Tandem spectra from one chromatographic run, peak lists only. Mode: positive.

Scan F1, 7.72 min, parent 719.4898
85.894  12,
214.156  14,
243.179  13,
399.229  11,
408.315  13,
466.337  12,
575.346  12,
592.423  13,
650.935  13,
651.183  12,
673.526  11,
716.249  11,
716.460  31,
716.965  22,
717.396  11,
717.437  19,
717.955  12,
719.488  100

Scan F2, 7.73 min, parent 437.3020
102.948  47,
154.951  43,
156.142  46,
158.960  28,
269.305  28,
270.250  33,
301.217  32,
369.199  30,
370.205  27,
370.293  26,
397.398  24,
399.193  27,
400.228  30,
402.704  31,
410.764  58,
435.277  28,
435.308  80,
437.296  100

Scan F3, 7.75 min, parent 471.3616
136.115  35,
195.108  21,
200.948  18,
245.085  27,
264.933  25,
344.223  32,
359.262  18,
382.148  18,
402.316  20,
405.294  30,
406.310  18,
432.329  18,
455.292  18,
468.305  25,
469.273  29,
469.324  15,
469.375  14,
471.364  100

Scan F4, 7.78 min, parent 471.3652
94.899  8,
114.050  14,
128.951  9,
131.091  13,
186.811  6,
199.987  10,
209.118  9,
244.269  7,
307.812  10,
357.273  9,
363.184  10,
401.295  8,
421.359  7,
426.350  8,
451.368  8,
455.330  8,
469.255  7,
471.362  100

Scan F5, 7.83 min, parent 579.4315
92.901  21,
133.078  21,
177.101  18,
193.043  18,
213.103  20,
301.155  23,
325.212  32,
354.266  21,
430.288  17,
495.423  17,
501.390  19,
513.380  18,
523.338  23,
573.390  27,
577.309  27,
577.417  18,
577.534  20,
579.425  100

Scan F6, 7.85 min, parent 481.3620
111.121  14,
251.199  14,
252.196  12,
252.231  13,
263.157  11,
269.213  14,
301.217  17,
345.125  11,
397.306  11,
411.288  15,
412.269  12,
419.298  12,
419.425  12,
442.314  12,
449.792  20,
466.925  12,
479.344  11,
481.359  100

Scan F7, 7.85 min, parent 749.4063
265.095  22,
321.199  21,
351.286  21,
463.255  26,
464.293  34,
471.383  24,
589.653  27,
589.867  22,
629.459  48,
629.526  21,
645.471  25,
746.436  23,
746.505  28,
746.526  42,
746.537  25,
747.522  37,
747.660  22,
749.404  100

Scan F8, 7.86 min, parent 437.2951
237.112  6,
301.210  7,
302.206  6,
319.216  5,
323.257  3,
324.228  5,
344.260  6,
369.183  6,
370.193  6,
377.250  7,
399.244  7,
399.336  8,
407.446  5,
413.993  10,
415.298  5,
435.296  5,
435.334  7,
437.300  100

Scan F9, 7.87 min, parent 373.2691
152.120  2,
183.178  13,
242.010  4,
252.870  13,
303.224  8,
350.321  8,
368.254  9,
371.293  6,
373.272  100

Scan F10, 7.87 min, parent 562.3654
206.161  14,
207.134  16,
210.108  22,
226.950  17,
353.420  14,
362.923  17,
363.169  16,
487.322  15,
542.010  22,
542.335  22,
543.006  13,
559.195  15,
559.337  21,
559.417  42,
559.869  16,
560.422  30,
560.858  14,
562.372  100

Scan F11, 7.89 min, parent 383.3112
97.100  5,
171.090  7,
203.070  5,
221.038  5,
233.245  5,
239.176  6,
265.244  4,
305.293  5,
312.355  4,
315.234  5,
321.310  5,
327.218  5,
338.342  9,
343.397  5,
364.176  5,
379.713  5,
381.227  5,
383.315  100

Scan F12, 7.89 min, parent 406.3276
80.891  7,
195.125  6,
221.180  4,
317.295  6,
335.266  6,
337.163  6,
339.136  7,
340.225  11,
340.266  8,
345.765  3,
360.328  14,
361.318  6,
361.953  4,
381.025  6,
403.319  7,
404.255  6,
404.487  5,
406.327  100

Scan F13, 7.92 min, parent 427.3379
109.064  10,
119.085  8,
169.042  6,
179.840  10,
183.211  8,
226.954  9,
281.255  4,
290.726  6,
327.230  7,
365.331  7,
400.001  8,
409.370  6,
410.369  7,
410.430  6,
425.260  7,
425.290  17,
425.351  14,
427.338  100

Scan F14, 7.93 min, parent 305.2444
115.860  5,
224.218  11,
225.155  11,
249.225  16,
261.150  10,
265.251  12,
278.153  12,
294.792  6,
303.175  10,
305.247  100

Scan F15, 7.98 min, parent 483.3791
203.055  4,
225.146  4,
263.200  3,
285.127  4,
332.175  4,
340.828  4,
347.181  3,
362.324  4,
373.231  4,
397.310  3,
403.283  3,
413.293  4,
424.027  4,
448.152  4,
463.277  4,
481.301  11,
481.365  54,
483.380  100

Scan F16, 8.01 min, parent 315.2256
88.019  10,
105.856  7,
124.113  9,
152.151  6,
236.245  7,
253.728  5,
254.252  5,
254.982  4,
271.261  14,
272.272  18,
273.268  5,
277.214  14,
284.871  12,
290.298  8,
310.328  6,
312.256  6,
313.368  10,
315.226  100

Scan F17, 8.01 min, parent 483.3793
86.080  5,
261.002  5,
365.255  5,
397.298  4,
467.661  5,
481.077  6,
481.281  7,
481.363  100,
483.380  49

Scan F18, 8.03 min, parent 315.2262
110.104  10,
112.042  7,
121.098  11,
151.046  9,
184.887  11,
249.102  14,
271.803  3,
272.266  10,
273.745  3,
279.142  12,
291.286  10,
299.137  14,
315.225  100

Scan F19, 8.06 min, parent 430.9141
148.111  25,
150.897  18,
174.881  34,
225.256  36,
226.949  100,
247.202  20,
315.221  20,
316.229  17,
321.232  29,
321.264  32,
325.322  16,
362.915  20,
362.942  25,
365.316  23,
413.394  13,
428.148  23,
429.227  44,
429.293  38

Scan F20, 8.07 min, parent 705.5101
113.106  3,
275.209  3,
305.143  3,
341.246  3,
362.935  4,
417.450  3,
430.913  3,
498.311  3,
500.263  3,
537.852  3,
561.376  3,
599.867  3,
612.032  4,
639.050  4,
683.390  4,
703.399  3,
703.489  5,
705.509  100

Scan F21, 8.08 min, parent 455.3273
109.872  41,
115.113  44,
231.198  36,
237.222  38,
244.157  31,
267.280  33,
272.190  46,
297.223  45,
311.209  45,
320.868  46,
329.225  33,
339.233  44,
388.277  36,
414.272  37,
414.378  36,
441.227  42,
452.845  42,
453.296  100

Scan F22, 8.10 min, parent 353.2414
113.077  6,
154.171  6,
208.968  5,
265.925  5,
273.265  5,
289.245  5,
300.240  5,
305.244  8,
313.285  7,
314.289  9,
315.231  6,
320.708  7,
331.302  10,
333.238  5,
333.311  7,
351.226  8,
351.279  15,
353.243  100

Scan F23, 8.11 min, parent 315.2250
135.111  14,
210.846  16,
229.214  5,
250.890  11,
270.122  2,
271.153  15,
272.261  16,
290.278  16,
298.305  14,
313.220  7,
313.266  8,
315.226  100

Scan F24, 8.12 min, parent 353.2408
97.047  8,
99.075  9,
161.849  7,
225.233  8,
279.236  6,
295.288  8,
310.756  6,
312.242  8,
313.287  13,
315.228  8,
316.246  8,
321.182  9,
329.774  8,
332.304  7,
351.182  7,
351.208  11,
351.283  24,
353.243  100

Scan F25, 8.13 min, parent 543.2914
183.173  8,
185.966  8,
235.118  10,
244.895  11,
367.056  9,
375.293  9,
387.219  9,
407.165  10,
411.458  8,
419.315  16,
420.302  8,
458.956  9,
472.308  9,
539.848  10,
540.373  10,
540.875  11,
541.445  9,
543.294  100

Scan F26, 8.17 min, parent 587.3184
142.934  15,
183.062  13,
363.283  11,
377.308  16,
467.374  12,
468.384  13,
507.375  14,
508.393  15,
550.830  11,
555.357  12,
568.021  15,
568.345  15,
584.317  15,
584.456  12,
584.692  14,
585.393  14,
585.441  21,
587.315  100

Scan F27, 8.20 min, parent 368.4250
79.955  14,
81.078  2,
99.885  10,
201.165  11,
205.234  13,
214.022  13,
220.884  9,
254.878  10,
260.218  10,
267.876  13,
325.178  14,
327.267  11,
329.247  11,
348.168  12,
368.422  100

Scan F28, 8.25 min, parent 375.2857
122.101  12,
169.053  12,
264.933  17,
329.247  15,
331.250  15,
335.291  15,
346.183  21,
372.302  10,
372.687  4,
373.202  12,
373.271  22,
373.325  5,
375.285  100

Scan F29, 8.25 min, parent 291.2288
226.956  26,
291.226  100

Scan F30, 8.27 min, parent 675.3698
142.934  10,
151.041  9,
195.065  7,
199.096  7,
265.105  6,
309.120  6,
338.341  6,
495.325  6,
555.418  15,
556.429  15,
566.008  7,
575.718  7,
589.326  7,
628.249  7,
645.168  6,
671.420  6,
672.462  14,
675.367  100

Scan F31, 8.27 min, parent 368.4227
77.004  5,
103.946  6,
165.211  3,
246.167  5,
252.876  5,
266.988  6,
268.261  4,
277.887  4,
299.184  5,
299.205  5,
301.203  6,
304.848  6,
307.725  5,
324.888  5,
331.160  1,
366.271  8,
366.897  8,
368.424  100

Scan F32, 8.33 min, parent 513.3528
123.037  18,
129.120  19,
189.857  18,
225.107  18,
226.951  19,
268.766  22,
296.212  22,
297.226  17,
298.061  18,
299.214  22,
311.241  18,
362.935  22,
415.278  22,
449.388  20,
455.348  21,
456.330  20,
511.346  18,
513.357  100

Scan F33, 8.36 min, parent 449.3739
158.910  8,
168.866  2,
188.974  12,
259.025  10,
308.357  7,
319.215  9,
379.189  6,
379.270  2,
380.248  3,
381.295  15,
447.276  8,
447.342  19,
447.383  10,
449.374  100

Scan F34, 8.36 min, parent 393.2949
226.947  24,
281.118  24,
282.250  29,
285.978  4,
310.300  36,
323.651  12,
329.241  68,
331.261  24,
336.264  24,
353.280  29,
390.333  36,
391.228  14,
391.320  34,
393.299  100

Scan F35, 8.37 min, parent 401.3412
147.085  60,
191.788  5,
239.185  50,
263.099  31,
283.831  19,
283.864  17,
337.335  60,
358.308  9,
383.322  47,
390.162  20,
391.196  36,
395.800  32,
398.068  19,
399.224  53,
399.308  67,
401.337  100

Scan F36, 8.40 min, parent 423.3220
131.000  8,
147.114  9,
165.029  8,
170.991  8,
214.255  9,
228.265  9,
242.289  9,
285.214  9,
329.250  10,
341.204  10,
359.205  10,
360.209  8,
385.251  9,
400.259  8,
402.196  8,
417.800  10,
421.384  8,
423.320  100

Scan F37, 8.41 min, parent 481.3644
135.120  13,
151.017  10,
205.139  12,
226.207  13,
228.949  14,
251.757  11,
254.265  13,
282.120  9,
329.246  12,
363.181  10,
368.266  14,
381.254  10,
383.312  12,
385.271  11,
449.008  9,
479.193  11,
479.345  31,
481.363  100

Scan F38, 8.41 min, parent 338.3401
114.091  12,
125.019  11,
145.096  12,
149.142  13,
150.997  11,
184.165  13,
227.256  15,
233.230  12,
240.240  19,
293.284  14,
298.298  16,
303.151  13,
321.314  11,
323.322  19,
336.118  13,
336.246  12,
336.289  14,
338.339  100

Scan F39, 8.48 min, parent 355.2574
93.064  14,
101.040  14,
107.897  12,
123.110  11,
283.264  10,
295.281  12,
309.067  15,
313.294  16,
327.292  15,
328.283  13,
331.295  27,
332.294  11,
339.410  17,
344.903  18,
349.312  15,
350.332  15,
353.265  24,
355.257  100

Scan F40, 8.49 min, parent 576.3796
187.113  26,
207.157  21,
255.144  19,
320.180  29,
375.439  25,
383.086  24,
396.358  27,
420.885  21,
430.895  25,
442.335  19,
479.241  20,
481.077  26,
510.824  25,
555.352  20,
573.399  25,
574.412  41,
574.510  20,
576.378  100

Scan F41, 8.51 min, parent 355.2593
121.097  36,
223.206  25,
225.181  32,
230.136  39,
235.194  31,
244.222  32,
290.159  28,
293.280  26,
295.308  22,
314.285  29,
327.281  23,
331.283  31,
331.308  44,
332.305  30,
353.165  23,
353.240  24,
353.278  20,
355.258  100

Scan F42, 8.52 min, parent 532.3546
138.096  5,
220.142  5,
226.952  11,
227.137  5,
231.213  6,
276.138  5,
331.178  5,
395.725  5,
462.271  5,
479.686  7,
513.270  6,
521.366  5,
522.360  6,
529.324  5,
529.378  8,
530.373  6,
530.773  5,
532.358  100

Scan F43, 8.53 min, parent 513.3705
123.042  9,
185.138  8,
215.159  9,
225.107  8,
229.853  8,
231.196  9,
289.234  8,
298.214  8,
347.270  8,
413.321  8,
447.314  8,
487.363  8,
509.817  7,
509.862  9,
510.348  91,
510.849  100,
511.340  28,
511.851  9

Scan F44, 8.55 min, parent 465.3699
226.945  20,
246.777  13,
275.035  12,
363.660  14,
395.274  12,
396.169  16,
397.231  23,
399.297  16,
413.366  12,
417.374  15,
419.895  27,
449.789  15,
459.849  15,
463.337  17,
463.346  13,
463.364  45,
463.779  12,
465.371  100

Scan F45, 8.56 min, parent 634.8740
90.979  39,
158.965  88,
226.951  48,
263.129  39,
264.121  43,
362.931  94,
364.944  31,
430.912  100,
432.943  36,
498.912  43,
565.289  36,
567.349  33,
586.022  43,
594.125  30,
599.269  39,
603.392  38,
631.397  39,
631.932  33

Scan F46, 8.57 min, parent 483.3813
269.870  31,
276.916  26,
369.199  25,
376.705  14,
377.296  34,
378.748  26,
399.750  26,
407.021  22,
413.337  16,
420.253  21,
437.244  18,
445.178  30,
449.329  23,
449.392  31,
450.274  25,
481.366  100,
483.378  72

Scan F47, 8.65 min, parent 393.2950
121.026  23,
146.105  27,
149.022  100,
151.034  34,
167.036  40,
255.208  26,
279.123  24,
279.169  25,
320.305  12,
329.232  24,
377.103  27,
378.391  24,
387.156  17,
390.284  19,
390.315  11,
391.263  29,
391.324  20,
393.300  89

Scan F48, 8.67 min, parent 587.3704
273.166  10,
305.254  7,
310.309  8,
332.207  7,
410.323  7,
502.544  7,
516.267  10,
519.233  8,
523.282  8,
553.380  100,
553.880  72,
553.992  7,
554.386  22,
554.893  9,
555.389  9,
557.708  7,
557.798  7,
585.453  8

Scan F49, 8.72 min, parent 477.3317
173.093  7,
233.185  8,
249.112  5,
270.980  7,
291.161  9,
297.231  9,
302.275  7,
338.012  8,
338.155  6,
344.394  7,
407.146  7,
430.400  7,
433.295  8,
475.277  9,
475.325  13,
475.363  5,
475.424  6,
477.333  100

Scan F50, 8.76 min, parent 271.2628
81.034  12,
103.069  12,
136.006  10,
144.000  9,
171.142  15,
187.015  9,
187.176  13,
190.892  11,
193.181  12,
201.193  14,
205.125  8,
206.024  11,
225.221  10,
225.245  16,
243.232  100,
244.242  13,
261.243  22,
271.260  59

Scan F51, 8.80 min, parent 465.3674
157.810  5,
195.982  2,
308.680  1,
357.965  3,
374.837  4,
377.311  3,
381.302  6,
413.952  3,
422.880  4,
425.355  4,
439.193  8,
439.956  7,
447.406  5,
463.238  11,
463.345  8,
465.370  100

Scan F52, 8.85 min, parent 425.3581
142.075  5,
158.963  8,
229.811  3,
231.062  5,
257.101  6,
309.131  6,
318.239  4,
359.119  3,
367.030  9,
380.734  3,
385.174  7,
420.404  3,
420.894  6,
422.341  8,
423.331  4,
423.364  7,
423.802  3,
425.363  100

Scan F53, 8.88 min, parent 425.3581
80.021  24,
179.176  48,
200.130  20,
201.168  32,
280.048  7,
288.930  34,
346.847  6,
357.935  54,
407.334  36,
408.371  40,
414.203  53,
420.285  23,
421.318  44,
422.330  44,
423.328  100

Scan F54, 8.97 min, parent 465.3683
168.117  3,
182.853  6,
231.904  5,
239.866  5,
264.260  3,
307.890  3,
330.024  6,
362.927  6,
398.684  4,
430.930  4,
433.001  5,
458.168  4,
460.694  4,
462.340  6,
463.260  4,
463.349  9,
463.385  3,
465.370  100

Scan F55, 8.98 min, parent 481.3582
108.092  35,
172.959  5,
193.941  5,
212.871  14,
241.754  57,
315.232  33,
339.268  39,
356.266  59,
367.175  38,
379.286  26,
397.306  49,
410.889  29,
441.304  100,
442.290  35,
479.355  45

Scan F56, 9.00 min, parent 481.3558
229.030  42,
311.244  49,
339.268  52,
360.924  46,
365.282  62,
373.299  42,
380.291  44,
383.295  56,
389.887  43,
397.315  65,
399.332  63,
407.290  44,
421.315  58,
423.336  100,
439.127  42,
439.878  47,
441.295  72,
478.767  70

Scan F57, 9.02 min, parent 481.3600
235.130  24,
257.720  18,
285.188  18,
328.247  13,
365.281  86,
366.285  24,
368.266  22,
379.302  18,
380.291  17,
397.306  18,
407.286  32,
413.268  26,
424.323  23,
441.308  14,
450.726  13,
464.353  17,
474.257  16,
481.365  100

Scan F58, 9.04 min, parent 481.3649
192.106  14,
217.126  14,
250.253  16,
365.281  100,
366.282  22,
393.305  10,
407.292  24,
423.320  40,
423.364  10,
423.970  11,
424.324  19,
439.362  16,
441.294  12,
442.294  15,
461.390  10,
465.177  13,
479.385  12,
481.366  80

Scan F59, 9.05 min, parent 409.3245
171.119  25,
226.947  24,
271.156  12,
273.104  28,
341.184  16,
371.155  13,
407.194  17,
407.258  16,
407.302  23,
407.346  17,
407.394  9,
409.326  100

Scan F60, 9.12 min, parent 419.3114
158.073  20,
213.190  24,
218.921  15,
226.926  12,
236.763  20,
242.924  17,
249.816  3,
276.165  9,
355.173  29,
360.973  22,
366.656  14,
390.146  28,
417.239  19,
417.328  20,
417.355  23,
419.309  100

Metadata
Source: Homo sapiens
Mass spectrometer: maXis
Preparation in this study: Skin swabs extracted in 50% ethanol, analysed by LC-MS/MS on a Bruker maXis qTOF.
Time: day 9
Material: facial skin swab
Project: 3D molecular analysis of skin surface Time Course -man-Face. MS/MS Data
Accession: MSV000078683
